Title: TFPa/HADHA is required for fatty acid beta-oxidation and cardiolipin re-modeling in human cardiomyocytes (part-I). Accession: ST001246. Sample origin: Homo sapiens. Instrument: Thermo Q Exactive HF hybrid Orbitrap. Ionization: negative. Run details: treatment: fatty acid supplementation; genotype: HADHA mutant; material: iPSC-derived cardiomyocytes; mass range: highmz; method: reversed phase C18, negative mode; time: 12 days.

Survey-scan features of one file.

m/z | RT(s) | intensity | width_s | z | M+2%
1605.9016 | 493 | 3.9e4 | 1 | - | -
1509.9339 | 493 | 3.6e4 | 2 | - | -
1494.9395 | 493 | 7.8e4 | 6 | - | -
1613.9190 | 493 | 7.8e4 | 2 | - | -
1479.9732 | 493 | 7.7e4 | 1 | - | -
1480.9453 | 494 | 8.5e4 | 2 | - | -
1481.4451 | 494 | 6.4e4 | 2 | - | -
1648.9529 | 494 | 2.9e4 | 2 | - | -
1535.9569 | 494 | 5.2e4 | 6 | - | -
1679.9508 | 494 | 2.7e4 | 1 | - | -
1520.9605 | 494 | 1.5e5 | 6 | - | -
1545.5888 | 494 | 2.5e4 | 2 | - | -
1657.9238 | 494 | 3.6e4 | 2 | - | -
1367.8968 | 494 | 3.1e4 | 2 | 1 | -
1574.9283 | 495 | 9.7e4 | 4 | - | -
1481.9656 | 495 | 3.2e4 | 2 | - | -
1407.2389 | 495 | 2.6e4 | 3 | - | -
1473.7586 | 495 | 1.8e5 | 3 | 1 | -
1659.9696 | 495 | 1.8e5 | 3 | 1 | -
1511.9353 | 495 | 1.7e5 | 4 | 1 | 40
1593.9324 | 495 | 8.3e4 | 4 | 1 | -
1655.9565 | 495 | 8.0e4 | 4 | 1 | -
1560.9633 | 495 | 7.6e4 | 4 | - | -
1727.9586 | 495 | 4.4e4 | 1 | - | -
1475.2044 | 495 | 1.5e5 | 4 | - | -
1345.9171 | 495 | 1.2e5 | 5 | 1 | -
1493.4512 | 495 | 1.2e5 | 2 | - | -
1565.9559 | 495 | 1.1e5 | 5 | 1 | -
1599.9515 | 495 | 8.6e4 | 5 | - | -
1431.9343 | 495 | 6.7e4 | 4 | - | -
1589.9126 | 495 | 5.5e4 | 4 | 1 | -
1585.9411 | 495 | 3.3e4 | 3 | - | -
1646.9544 | 495 | 1.1e5 | 4 | - | -
1575.9160 | 495 | 8.1e4 | 6 | - | -
1639.9215 | 495 | 7.8e4 | 5 | - | -
1547.9148 | 495 | 7.5e4 | 3 | - | -
1662.9430 | 495 | 6.5e4 | 2 | - | -
1675.9378 | 495 | 4.8e4 | 4 | - | -
1721.9278 | 495 | 4.0e4 | 1 | - | -
1678.9202 | 495 | 3.1e4 | 1 | - | -
1496.4654 | 496 | 2.4e4 | 2 | - | -
1640.9287 | 496 | 5.8e4 | 5 | 1 | -
1496.7406 | 496 | 4.1e4 | 2 | - | -
1536.9526 | 496 | 3.6e4 | 4 | - | -
1728.9613 | 496 | 3.2e4 | 2 | - | -
1433.9377 | 496 | 2.5e4 | 2 | - | -
1718.9213 | 496 | 2.2e4 | 5 | - | -
1559.9607 | 496 | 1.7e5 | 5 | - | -
1645.9511 | 496 | 1.3e5 | 4 | - | -
1653.9519 | 496 | 1.2e5 | 4 | 1 | -
1459.9555 | 496 | 1.1e5 | 5 | - | -
1635.9300 | 496 | 1.1e5 | 3 | 1 | 83
1600.9503 | 496 | 9.1e4 | 5 | 1 | 43
1661.9800 | 496 | 8.7e4 | 2 | - | -
1494.4572 | 496 | 6.6e4 | 3 | - | -
1576.9127 | 496 | 6.1e4 | 3 | - | -
1347.9175 | 496 | 6.1e4 | 1 | - | -
1612.8842 | 496 | 5.8e4 | 7 | 1 | -
1663.9446 | 496 | 5.6e4 | 3 | 1 | -
1596.8941 | 496 | 5.5e4 | 4 | 1 | -
1647.9566 | 496 | 5.4e4 | 4 | - | -
1480.9925 | 496 | 5.4e4 | 3 | - | -
1676.9346 | 496 | 5.3e4 | 3 | 1 | -
1681.9465 | 496 | 5.1e4 | 1 | - | -
1629.9161 | 496 | 4.6e4 | 2 | - | -
1621.9792 | 496 | 4.5e4 | 4 | 1 | -
1609.9219 | 496 | 4.4e4 | 3 | - | -
1569.8826 | 496 | 4.3e4 | 1 | - | -
1695.8974 | 496 | 4.2e4 | 3 | - | -
1591.9269 | 496 | 4.0e4 | 4 | 1 | -
1631.9154 | 496 | 4.0e4 | 5 | 1 | -
1679.9413 | 496 | 3.8e4 | 1 | - | -
1540.9487 | 496 | 3.5e4 | 4 | - | -
1683.9465 | 496 | 3.4e4 | 1 | - | -
1722.9277 | 496 | 3.3e4 | 2 | - | -
1739.9210 | 496 | 3.3e4 | 3 | - | -
1497.1879 | 496 | 3.2e4 | 3 | - | -
1458.5472 | 496 | 3.1e4 | 2 | - | -
1472.3643 | 497 | 7.7e4 | 3 | - | -
1615.9113 | 497 | 3.5e4 | 4 | 1 | -
1604.9247 | 497 | 2.4e4 | 2 | - | -
1714.9342 | 497 | 2.8e4 | 2 | 1 | -
1541.9426 | 497 | 2.4e4 | 4 | - | -
1595.9595 | 497 | 2.3e4 | 2 | - | -
1473.3669 | 497 | 4.6e4 | 3 | 1 | 24
1613.8731 | 497 | 4.6e4 | 1 | - | -
1469.3670 | 498 | 6.6e4 | 3 | 1 | -
1460.9571 | 498 | 4.7e4 | 3 | - | -
1607.9424 | 498 | 3.0e4 | 3 | - | -
1742.9713 | 498 | 2.8e4 | 2 | - | -
1598.9117 | 498 | 2.2e4 | 1 | - | -
1457.9470 | 498 | 2.0e5 | 5 | 1 | -
1393.9140 | 498 | 1.9e5 | 6 | 1 | -
1438.9742 | 498 | 1.2e5 | 3 | 1 | -
1487.3565 | 498 | 6.0e4 | 4 | 1 | 81
1611.8826 | 498 | 5.8e4 | 4 | - | -
1638.9098 | 498 | 5.4e4 | 7 | - | -
1603.9485 | 498 | 3.5e4 | 2 | - | -
1616.9171 | 498 | 3.3e4 | 1 | - | -
1736.9511 | 498 | 2.9e4 | 3 | - | -
1526.9352 | 498 | 2.6e4 | 1 | - | -
1713.9318 | 498 | 2.6e4 | 5 | - | -
1693.8983 | 498 | 2.5e4 | 4 | 1 | -
1515.9148 | 498 | 2.5e4 | 1 | - | -
1486.3547 | 498 | 3.9e4 | 3 | - | -
1459.3358 | 498 | 3.5e4 | 2 | 1 | -
1682.9549 | 498 | 2.9e4 | 1 | - | -
1569.8917 | 498 | 2.4e4 | 2 | - | -
1542.9311 | 498 | 2.2e4 | 3 | - | -
1463.3365 | 498 | 4.6e4 | 2 | 1 | 52
1717.9188 | 498 | 2.5e4 | 4 | - | -
1609.9026 | 500 | 2.8e4 | 3 | - | -
1602.9279 | 500 | 2.8e4 | 3 | - | -
1634.9603 | 501 | 4.9e4 | 4 | - | -
1685.9817 | 501 | 3.5e4 | 3 | 1 | -
1547.9542 | 501 | 2.6e4 | 1 | - | -
1701.9428 | 501 | 2.2e4 | 2 | - | -
1606.9596 | 501 | 9.1e4 | 6 | 1 | 37
1665.9365 | 501 | 3.8e4 | 3 | - | -
1651.9176 | 501 | 2.2e4 | 4 | 1 | -
1583.9426 | 501 | 7.3e4 | 6 | 1 | -
1483.9490 | 501 | 5.1e4 | 7 | - | -
1679.9726 | 501 | 4.7e4 | 3 | 1 | -
1402.9633 | 501 | 3.6e4 | 4 | - | -
1604.9859 | 501 | 1.1e5 | 4 | - | -
1477.8890 | 501 | 7.6e4 | 4 | 1 | -
1441.9111 | 501 | 5.6e4 | 4 | - | -
1569.9175 | 501 | 3.3e4 | 5 | 1 | -
1625.9594 | 501 | 2.9e4 | 5 | 1 | -
1621.9464 | 501 | 2.5e4 | 2 | - | -
1671.9612 | 501 | 2.4e4 | 5 | 1 | -
1544.9654 | 501 | 4.8e4 | 4 | - | -
1601.9529 | 502 | 2.8e4 | 5 | - | -
1543.9586 | 502 | 5.8e4 | 4 | - | -
1442.9176 | 502 | 4.8e4 | 6 | - | -
1560.8903 | 502 | 2.4e4 | 2 | - | -
1482.9214 | 502 | 4.2e4 | 4 | - | -
1590.9747 | 502 | 4.2e4 | 3 | - | -
1713.9268 | 502 | 2.3e4 | 2 | - | -
1462.9900 | 503 | 1.4e5 | 6 | 1 | 19
1603.9859 | 503 | 1.2e5 | 4 | - | -
1605.9799 | 503 | 7.6e4 | 4 | - | -
1598.9709 | 503 | 7.2e4 | 4 | - | -
1661.9596 | 503 | 4.4e4 | 5 | - | -
1666.9363 | 503 | 2.8e4 | 4 | 1 | -
1678.9330 | 503 | 2.8e4 | 4 | - | -
1547.8962 | 503 | 2.3e4 | 3 | - | -
1484.9668 | 503 | 4.5e4 | 6 | - | -
1562.8695 | 503 | 3.4e4 | 3 | - | -
1621.9836 | 503 | 2.5e4 | 2 | - | -
1597.9644 | 503 | 6.7e4 | 6 | - | -
1544.9339 | 503 | 4.8e4 | 3 | - | -
1677.9379 | 503 | 3.9e4 | 2 | - | -
1510.9468 | 504 | 5.3e4 | 4 | - | -
1336.3447 | 504 | 4.8e4 | 3 | - | -
1626.9366 | 504 | 3.1e4 | 2 | - | -
1664.9251 | 504 | 3.0e4 | 1 | - | -
1559.9596 | 504 | 6.1e4 | 4 | 1 | -
1335.3434 | 504 | 3.4e4 | 2 | - | -
1679.9575 | 504 | 4.5e4 | 2 | - | -
1430.9745 | 504 | 3.6e4 | 2 | - | -
1379.9875 | 504 | 3.0e4 | 3 | - | -
1222.9116 | 504 | 2.4e4 | 4 | - | -
1467.9276 | 504 | 1.8e5 | 4 | - | -
1423.7986 | 504 | 9.9e4 | 3 | - | -
1585.9072 | 504 | 6.6e4 | 3 | 1 | -
1589.9078 | 504 | 5.9e4 | 3 | - | -
1665.9316 | 504 | 3.7e4 | 1 | - | -
1546.8820 | 504 | 3.7e4 | 2 | - | -
1485.9503 | 504 | 3.5e4 | 4 | 1 | -
1540.9085 | 504 | 3.0e4 | 1 | - | -
1691.9539 | 504 | 2.8e4 | 2 | - | -
1351.3598 | 504 | 2.5e4 | 1 | - | -
1609.9563 | 504 | 1.4e5 | 3 | 1 | 50
1508.9382 | 504 | 1.4e5 | 4 | 1 | -
1571.9546 | 504 | 1.3e5 | 4 | - | -
1478.9946 | 504 | 1.1e5 | 5 | 1 | -
1603.9406 | 504 | 1.1e5 | 2 | - | -
1424.7587 | 504 | 1.1e5 | 2 | - | -
1595.9351 | 504 | 8.5e4 | 4 | 1 | -
1605.9494 | 504 | 5.9e4 | 2 | - | -
1543.9247 | 504 | 5.2e4 | 2 | - | -
1424.2327 | 504 | 4.6e4 | 1 | - | -
1337.3444 | 505 | 3.2e4 | 3 | 1 | 57
1513.9337 | 505 | 1.7e5 | 4 | 1 | 42
1512.9403 | 505 | 5.9e4 | 4 | - | -
1443.4381 | 505 | 5.4e4 | 2 | - | -
1461.9072 | 505 | 5.4e4 | 2 | 1 | -
1590.9190 | 505 | 4.1e4 | 2 | 1 | -
1468.4477 | 505 | 3.9e4 | 2 | - | -
1625.9242 | 505 | 3.7e4 | 1 | - | -
1607.9489 | 505 | 5.5e4 | 1 | - | -
1423.6977 | 505 | 5.1e4 | 3 | - | -
1525.9002 | 505 | 4.8e4 | 5 | 1 | -
1614.9141 | 505 | 4.4e4 | 1 | - | -
1588.8877 | 505 | 4.1e4 | 1 | - | -
1579.9555 | 506 | 8.5e4 | 2 | - | -
1639.9450 | 506 | 5.1e4 | 1 | - | -
1481.9602 | 506 | 3.7e4 | 1 | - | -
1592.9185 | 506 | 3.4e4 | 1 | - | -
